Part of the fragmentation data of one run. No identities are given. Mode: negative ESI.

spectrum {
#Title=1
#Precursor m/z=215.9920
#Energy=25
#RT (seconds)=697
144.0071 -- 2; 215.9920 -- 100
}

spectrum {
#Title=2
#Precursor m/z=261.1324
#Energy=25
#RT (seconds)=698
83.9354 -- 4; 90.9319 -- 7; 106.0630 -- 4; 125.0952 -- 41; 126.9031 -- 38; 146.9217 -- 9; 187.0955 -- 100; 214.9249 -- 6; 215.0088 -- 4; 261.1327 -- 55
}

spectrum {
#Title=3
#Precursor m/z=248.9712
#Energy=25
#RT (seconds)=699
112.9838 -- 76; 136.9076 -- 4; 180.9103 -- 8; 248.9712 -- 100
}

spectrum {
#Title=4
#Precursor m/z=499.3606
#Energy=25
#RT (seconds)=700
90.9153 -- 9; 120.0710 -- 9; 125.0951 -- 100; 136.8622 -- 9; 137.0583 -- 10; 158.9765 -- 14; 187.0959 -- 70; 216.8005 -- 9; 216.8269 -- 10; 226.9635 -- 12
243.1208 -- 43; 255.2310 -- 96; 261.1329 -- 45; 294.8841 -- 24; 327.3718 -- 10; 406.9040 -- 11; 499.3660 -- 49
}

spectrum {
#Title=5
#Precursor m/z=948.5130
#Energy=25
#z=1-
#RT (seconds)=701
112.9835 -- 36; 281.2471 -- 100; 283.2620 -- 29; 744.5491 -- 79; 812.5407 -- 17
}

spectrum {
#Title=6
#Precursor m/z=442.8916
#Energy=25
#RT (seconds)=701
102.9548 -- 100; 110.9340 -- 14; 112.9838 -- 23; 170.8692 -- 11; 170.9425 -- 18; 186.1742 -- 11; 238.8672 -- 10; 238.9293 -- 37; 267.9522 -- 12; 269.0174 -- 11
280.7159 -- 11; 294.2834 -- 11
}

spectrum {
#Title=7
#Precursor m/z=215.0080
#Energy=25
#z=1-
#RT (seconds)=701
214.9593 -- 1; 214.9689 -- 1; 215.0078 -- 100; 215.0466 -- 1; 215.0571 -- 1; 215.1266 -- 1
}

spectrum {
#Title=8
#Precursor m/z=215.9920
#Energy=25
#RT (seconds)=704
144.0071 -- 2; 215.9917 -- 100
}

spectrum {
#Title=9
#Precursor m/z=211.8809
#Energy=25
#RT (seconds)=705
126.9032 -- 100; 211.8807 -- 22
}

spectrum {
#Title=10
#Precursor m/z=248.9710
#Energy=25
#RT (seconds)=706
112.9838 -- 90; 136.9082 -- 2; 180.9106 -- 9; 248.9712 -- 100
}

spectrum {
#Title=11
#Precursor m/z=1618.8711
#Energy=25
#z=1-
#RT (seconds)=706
110.9437 -- 41; 166.2494 -- 37; 175.0582 -- 35; 188.8357 -- 40; 195.2972 -- 52; 227.7192 -- 48; 227.7431 -- 100; 233.8397 -- 38; 301.5519 -- 68; 1324.4186 -- 44
}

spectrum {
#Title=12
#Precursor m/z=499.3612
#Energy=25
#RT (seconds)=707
125.0953 -- 88; 158.9768 -- 21; 171.9209 -- 8; 174.9544 -- 13; 187.0950 -- 59; 226.9630 -- 9; 243.1212 -- 40; 255.2312 -- 100; 261.1326 -- 35; 294.8847 -- 24
480.3587 -- 8; 499.3620 -- 43
}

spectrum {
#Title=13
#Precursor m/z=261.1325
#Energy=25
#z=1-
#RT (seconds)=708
90.9319 -- 6; 97.0650 -- 5; 125.0954 -- 41; 126.9031 -- 17; 127.1371 -- 5; 136.1636 -- 5; 137.8999 -- 4; 146.9210 -- 5; 162.0091 -- 5; 187.0956 -- 100
227.2473 -- 13; 261.1321 -- 50
}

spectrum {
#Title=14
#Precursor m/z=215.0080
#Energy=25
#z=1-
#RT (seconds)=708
215.0078 -- 100; 215.0469 -- 1; 215.0568 -- 1; 215.1267 -- 1
}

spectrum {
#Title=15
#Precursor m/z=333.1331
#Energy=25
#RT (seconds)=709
101.8629 -- 3; 110.9332 -- 3; 112.9837 -- 20; 196.8831 -- 15; 264.8723 -- 4; 265.1460 -- 100; 274.7324 -- 4
}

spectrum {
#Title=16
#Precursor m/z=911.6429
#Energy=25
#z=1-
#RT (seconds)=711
112.9836 -- 100; 136.9535 -- 9; 208.1714 -- 9; 305.0193 -- 9; 783.6299 -- 15
}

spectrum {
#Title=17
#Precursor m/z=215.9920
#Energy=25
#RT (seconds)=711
144.0073 -- 2; 215.9914 -- 100
}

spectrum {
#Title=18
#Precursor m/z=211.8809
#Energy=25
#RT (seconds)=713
126.9032 -- 100; 211.8807 -- 21
}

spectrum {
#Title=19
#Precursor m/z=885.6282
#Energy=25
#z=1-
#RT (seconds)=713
90.0021 -- 7; 112.9839 -- 100; 305.2470 -- 8; 311.2932 -- 7; 397.2868 -- 6; 405.1473 -- 7; 757.6191 -- 17
}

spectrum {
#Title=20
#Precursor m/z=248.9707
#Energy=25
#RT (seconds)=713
112.9838 -- 88; 136.9081 -- 3; 180.9108 -- 10; 248.9713 -- 100
}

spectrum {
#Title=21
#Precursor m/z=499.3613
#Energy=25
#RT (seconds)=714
77.9065 -- 9; 125.0952 -- 99; 126.9035 -- 13; 144.9069 -- 10; 158.9769 -- 30; 174.9543 -- 16; 187.0966 -- 49; 226.9639 -- 28; 243.1229 -- 40; 255.2312 -- 100
261.1331 -- 45; 294.8853 -- 32; 499.3612 -- 44
}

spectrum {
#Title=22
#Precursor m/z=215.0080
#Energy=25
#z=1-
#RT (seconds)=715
214.9592 -- 1; 215.0078 -- 100; 215.0466 -- 1; 215.0572 -- 1; 215.1264 -- 1
}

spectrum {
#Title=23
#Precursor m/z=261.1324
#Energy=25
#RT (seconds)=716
75.8925 -- 4; 114.8621 -- 4; 125.0951 -- 38; 126.9031 -- 24; 187.0956 -- 100; 214.9248 -- 7; 227.2432 -- 8; 227.2649 -- 5; 261.1320 -- 44
}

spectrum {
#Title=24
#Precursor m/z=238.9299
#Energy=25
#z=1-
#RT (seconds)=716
96.9585 -- 6; 102.9550 -- 100; 112.9839 -- 10; 126.9031 -- 27; 170.8812 -- 4; 171.0089 -- 5; 195.1008 -- 4; 195.1363 -- 8; 223.0259 -- 4
}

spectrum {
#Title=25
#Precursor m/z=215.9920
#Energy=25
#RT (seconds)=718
144.0071 -- 2; 172.0019 -- 1; 215.9915 -- 100
}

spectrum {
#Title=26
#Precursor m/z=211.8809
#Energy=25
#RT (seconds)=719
126.9032 -- 100; 211.8809 -- 21
}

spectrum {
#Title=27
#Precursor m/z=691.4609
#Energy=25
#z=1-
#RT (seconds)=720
112.9844 -- 3; 116.9321 -- 2; 126.9032 -- 100; 133.1010 -- 2; 227.8966 -- 3; 227.9185 -- 4; 245.9805 -- 2; 645.5341 -- 3
}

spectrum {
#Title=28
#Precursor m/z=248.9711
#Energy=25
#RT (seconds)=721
112.9838 -- 100; 136.9079 -- 2; 180.9106 -- 9; 227.7386 -- 2; 248.9713 -- 75
}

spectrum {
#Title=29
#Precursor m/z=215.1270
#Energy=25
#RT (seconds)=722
214.9588 -- 1; 215.0079 -- 100; 215.0466 -- 1; 215.0570 -- 1; 215.1264 -- 1
}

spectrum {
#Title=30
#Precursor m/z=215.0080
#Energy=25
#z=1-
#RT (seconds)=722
214.9589 -- 1; 215.0078 -- 100; 215.0466 -- 1; 215.0571 -- 1
}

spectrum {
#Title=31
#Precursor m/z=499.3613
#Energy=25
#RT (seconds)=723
125.0951 -- 100; 126.9033 -- 10; 158.9763 -- 18; 167.9364 -- 10; 187.0953 -- 35; 226.9627 -- 19; 243.1211 -- 39; 255.2310 -- 100; 261.1313 -- 44; 294.8848 -- 35
312.8043 -- 9; 499.3643 -- 48
}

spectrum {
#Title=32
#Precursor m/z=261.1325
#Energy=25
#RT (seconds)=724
125.0955 -- 51; 126.9032 -- 23; 146.9211 -- 5; 187.0957 -- 100; 214.9241 -- 10; 261.1333 -- 52
}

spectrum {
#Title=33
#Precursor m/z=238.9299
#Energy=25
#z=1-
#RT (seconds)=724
102.9551 -- 100; 112.9839 -- 9; 126.9029 -- 24; 170.8824 -- 4; 195.1372 -- 9; 214.9455 -- 3; 223.0265 -- 4
}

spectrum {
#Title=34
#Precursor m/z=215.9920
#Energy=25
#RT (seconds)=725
144.0072 -- 2; 215.9913 -- 100
}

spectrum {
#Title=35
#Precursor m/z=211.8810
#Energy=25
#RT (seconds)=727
126.9032 -- 100; 211.8806 -- 24
}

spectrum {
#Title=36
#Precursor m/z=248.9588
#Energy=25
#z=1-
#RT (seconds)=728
112.9838 -- 100; 136.9081 -- 3; 180.9106 -- 9
}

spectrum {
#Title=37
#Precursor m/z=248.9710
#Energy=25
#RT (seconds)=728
112.9838 -- 100; 136.9081 -- 3; 180.9104 -- 9; 248.9713 -- 88
}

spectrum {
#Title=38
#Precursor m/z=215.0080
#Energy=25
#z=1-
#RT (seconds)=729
214.9589 -- 1; 215.0078 -- 100; 215.0470 -- 1; 215.0568 -- 1; 215.1272 -- 1
}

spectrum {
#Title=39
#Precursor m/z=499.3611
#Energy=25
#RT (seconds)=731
125.0954 -- 92; 126.9033 -- 22; 158.9760 -- 27; 173.0643 -- 9; 174.9542 -- 12; 187.0955 -- 41; 226.9645 -- 27; 228.7431 -- 15; 243.1218 -- 36; 250.8953 -- 13
255.2316 -- 100; 261.1320 -- 43; 294.8857 -- 27; 353.8383 -- 10; 362.8777 -- 9; 395.8158 -- 9; 432.2551 -- 10; 499.3595 -- 32
}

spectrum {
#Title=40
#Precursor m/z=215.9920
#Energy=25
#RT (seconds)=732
144.0072 -- 2; 215.9916 -- 100
}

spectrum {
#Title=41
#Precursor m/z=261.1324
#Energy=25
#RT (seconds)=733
90.9315 -- 7; 125.0953 -- 44; 126.9027 -- 20; 168.0431 -- 4; 187.0955 -- 100; 214.9238 -- 6; 261.1329 -- 50
}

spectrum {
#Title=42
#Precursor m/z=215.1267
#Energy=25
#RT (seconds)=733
214.9592 -- 1; 215.0077 -- 100; 215.0465 -- 1; 215.0568 -- 1; 215.1252 -- 1
}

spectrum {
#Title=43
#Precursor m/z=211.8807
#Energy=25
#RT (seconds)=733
126.9032 -- 100; 211.8806 -- 23
}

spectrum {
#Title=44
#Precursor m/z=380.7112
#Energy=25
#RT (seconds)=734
126.9032 -- 100; 130.9961 -- 13; 136.8777 -- 15; 159.1654 -- 11; 176.8987 -- 14; 176.9599 -- 16; 218.0560 -- 11; 244.8871 -- 21; 380.7118 -- 63
}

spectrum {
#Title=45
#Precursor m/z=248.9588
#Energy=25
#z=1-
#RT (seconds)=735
112.9838 -- 100; 136.9082 -- 3; 180.9103 -- 10
}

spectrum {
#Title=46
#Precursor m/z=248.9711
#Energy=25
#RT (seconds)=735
112.9838 -- 83; 136.9083 -- 2; 180.9109 -- 8; 248.9713 -- 100
}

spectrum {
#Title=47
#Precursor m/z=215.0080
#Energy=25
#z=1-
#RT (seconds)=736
214.9581 -- 1; 215.0078 -- 100
}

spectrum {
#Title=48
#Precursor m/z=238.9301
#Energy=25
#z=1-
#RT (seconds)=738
75.0111 -- 3; 101.0040 -- 3; 102.9551 -- 100; 111.0435 -- 3; 112.9840 -- 8; 126.9033 -- 31; 170.8821 -- 5; 186.9450 -- 3; 195.1379 -- 9; 223.0256 -- 4
}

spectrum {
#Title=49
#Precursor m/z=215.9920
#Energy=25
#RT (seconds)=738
144.0072 -- 2; 215.9919 -- 100
}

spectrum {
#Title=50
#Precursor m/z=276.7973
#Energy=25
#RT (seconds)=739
110.9357 -- 2; 126.9032 -- 38; 168.0499 -- 2; 170.2166 -- 2; 174.9530 -- 2; 180.0060 -- 2; 204.9370 -- 3; 276.7971 -- 100
}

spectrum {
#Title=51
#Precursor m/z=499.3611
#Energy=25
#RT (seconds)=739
100.0465 -- 11; 125.0953 -- 100; 131.8475 -- 10; 158.9774 -- 12; 186.8853 -- 12; 187.0959 -- 46; 188.0159 -- 13; 194.9286 -- 10; 226.9649 -- 20; 228.7385 -- 23
243.1221 -- 43; 245.1429 -- 11; 255.2316 -- 96; 261.1330 -- 51; 294.8874 -- 24; 367.9288 -- 11; 402.3835 -- 11; 499.3617 -- 39
}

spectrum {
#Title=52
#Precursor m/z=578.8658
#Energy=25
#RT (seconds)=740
102.9552 -- 91; 168.0616 -- 54; 238.9299 -- 100; 290.0665 -- 50; 306.9187 -- 52; 567.0015 -- 52
}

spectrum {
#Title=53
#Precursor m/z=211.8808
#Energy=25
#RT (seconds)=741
126.9032 -- 100; 211.8807 -- 24
}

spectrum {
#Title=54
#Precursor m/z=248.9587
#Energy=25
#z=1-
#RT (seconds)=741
112.9838 -- 100; 136.9080 -- 3; 180.9108 -- 9
}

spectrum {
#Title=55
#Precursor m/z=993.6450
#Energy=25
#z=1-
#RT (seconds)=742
112.9838 -- 100; 136.9081 -- 2; 180.9714 -- 10; 797.6479 -- 17
}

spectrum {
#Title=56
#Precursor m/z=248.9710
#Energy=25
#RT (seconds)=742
112.9838 -- 92; 136.9078 -- 2; 180.9107 -- 9; 248.9713 -- 100
}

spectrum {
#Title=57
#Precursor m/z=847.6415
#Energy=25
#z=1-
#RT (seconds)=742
78.0751 -- 2; 78.9573 -- 4; 92.9760 -- 2; 108.0731 -- 2; 119.8564 -- 2; 168.0418 -- 11; 231.9326 -- 2; 373.2232 -- 2; 797.6491 -- 100
}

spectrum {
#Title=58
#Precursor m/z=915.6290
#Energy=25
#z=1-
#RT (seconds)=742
102.9551 -- 100; 557.6746 -- 7; 776.7422 -- 6; 797.6553 -- 32; 860.3392 -- 6
}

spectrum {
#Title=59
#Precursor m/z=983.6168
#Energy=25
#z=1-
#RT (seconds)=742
102.9553 -- 100; 111.0130 -- 10; 112.9841 -- 10; 168.0399 -- 10; 212.1272 -- 10; 260.2361 -- 10; 524.8879 -- 10; 533.3658 -- 10; 576.7790 -- 10; 797.6503 -- 42
}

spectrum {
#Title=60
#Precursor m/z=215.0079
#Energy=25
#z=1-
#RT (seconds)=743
214.9589 -- 1; 215.0078 -- 100; 215.0558 -- 1
}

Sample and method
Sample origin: Mus musculus
Acquired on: Thermo Q Exactive Plus Orbitrap
Genotype: wild type
Method: negative mode, reversed phase C18
Material: liver
Treatment: normal diet
Time: 16 weeks
Run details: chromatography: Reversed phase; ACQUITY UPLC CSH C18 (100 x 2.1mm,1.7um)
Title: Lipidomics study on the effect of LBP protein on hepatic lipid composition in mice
